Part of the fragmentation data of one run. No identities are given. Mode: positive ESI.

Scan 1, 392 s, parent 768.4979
# >10%
169.1355, 184.0775, 197.1293, 282.1806, 283.1880, 319.2234, 356.2279, 374.2344, 395.2628, 523.3225, 768.4981
# <10%
228.1683, 229.1526, 257.1237, 280.1670, 320.2304, 339.2051, 357.2307, 367.2682, 396.2687, 469.3175, 651.3751

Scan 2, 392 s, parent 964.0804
# >10%
355.1985, 440.2507, 441.2505, 653.3657, 654.3647, 738.4104, 739.4247, 768.4999, 790.4796, 791.4839, 851.5054
# <10%
270.1468, 271.1462, 341.2026, 356.2040, 487.3270, 489.2910, 767.4910, 769.4993, 789.4528, 792.5056, 852.5093

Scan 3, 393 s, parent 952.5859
# >10%
282.1833, 355.2048, 356.2291, 440.2493, 441.2480, 481.2987, 482.3038, 495.3066, 496.3001, 523.3214, 653.3666, 654.3640, 738.4220, 739.4195, 767.4665, 768.4964, 769.5035, 851.5101, 852.4844
# <10%
507.3060, 645.0076, 651.3665

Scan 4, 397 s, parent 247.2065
# >10%
107.0547, 108.0578, 135.0832, 163.1148
# <10%
101.0282, 121.0679, 124.0890, 136.0897, 145.0679, 148.0790, 149.0965

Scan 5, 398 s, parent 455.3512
# >10%
133.1061, 203.1815, 207.1769, 221.1884, 233.1537, 303.2299, 455.3491
# <10%
95.0929, 121.1057, 123.1207, 135.0817, 135.1183, 145.1048, 147.1198, 149.0975, 161.1327, 175.1486, 177.1297, 205.1588, 283.2023, 301.2172, 304.2374

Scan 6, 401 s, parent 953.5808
# >10%
355.1962, 395.2652, 440.2504, 653.3621, 738.4150, 739.4174, 769.4828, 770.4871, 851.5016
# <10%
270.1458, 282.1834, 375.2230, 399.2620, 441.2518, 523.3195, 568.3082, 652.3638, 654.3667, 740.4172, 771.4866, 852.5078, 938.5329

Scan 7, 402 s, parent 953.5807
# >10%
282.1812, 355.1970, 395.2659, 440.2505, 441.2517, 523.3262, 653.3638, 738.4153, 739.4184, 769.4832, 770.4832, 771.4924, 851.4998
# <10%
270.1447, 375.2219, 484.3081, 568.3028, 652.3683, 654.3646, 740.4344, 852.5045, 938.5377

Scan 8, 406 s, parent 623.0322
# >10%
393.9701, 413.9756, 415.9714, 455.9873, 475.9932, 477.9882, 540.0051, 541.0073, 558.0164, 623.0323
# <10%
287.9467, 289.9428, 291.9388, 329.9608, 331.9516, 351.9605, 353.9529, 373.9636, 395.9667, 416.9588, 457.9793, 478.9872

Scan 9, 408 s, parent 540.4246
# >10%
102.0968, 123.1206, 283.2626, 340.3194, 341.3224, 540.4244
# <10%
284.2653, 300.2894, 342.3239, 366.3371, 537.6149

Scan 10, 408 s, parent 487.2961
# >10%
263.0464, 264.0549, 319.1076, 320.1115, 375.1693, 376.1765
# <10%
117.0665, 123.1186, 128.1079, 142.9502, 185.0990, 203.1580, 208.0607, 227.0917, 229.1647, 270.3167, 281.0590, 281.1894, 298.1756, 337.1317, 376.1029, 431.2269

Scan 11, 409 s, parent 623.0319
# >10%
393.9690, 413.9747, 415.9706, 455.9858, 475.9929, 477.9884, 540.0054, 541.0085, 545.2181, 558.0173, 623.0319
# <10%
289.9418, 331.9524, 351.9600, 353.9557, 391.9742, 395.9673, 457.9799, 559.0228, 573.2130, 605.2411, 606.2391

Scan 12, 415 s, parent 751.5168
# >10%
751.5202
# <10%
133.0974, 138.1409, 139.0406, 173.1203, 183.1193, 184.0730, 187.1411, 207.0948, 223.1708, 235.1336, 284.3299, 285.3338, 294.2966, 299.1486, 320.1477, 321.2238, 332.1887, 349.1628, 420.3370, 499.3871, 741.6248

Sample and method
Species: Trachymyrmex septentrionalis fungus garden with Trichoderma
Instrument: impact
Study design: Extracts of Trachymyrmex septentrionalis fungus garden and ants (adults, and treated groups) colonized or treated with three Trichoderma strains, compared with PBS control. The design aims to profile metabolites produced by Trichoderma in fungus gardens.
Material: fungus garden
Extract: dichloromethane-methanol 2:1
Study: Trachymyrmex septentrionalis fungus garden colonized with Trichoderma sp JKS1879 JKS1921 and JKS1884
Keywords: Fungus garden, Trichoderma
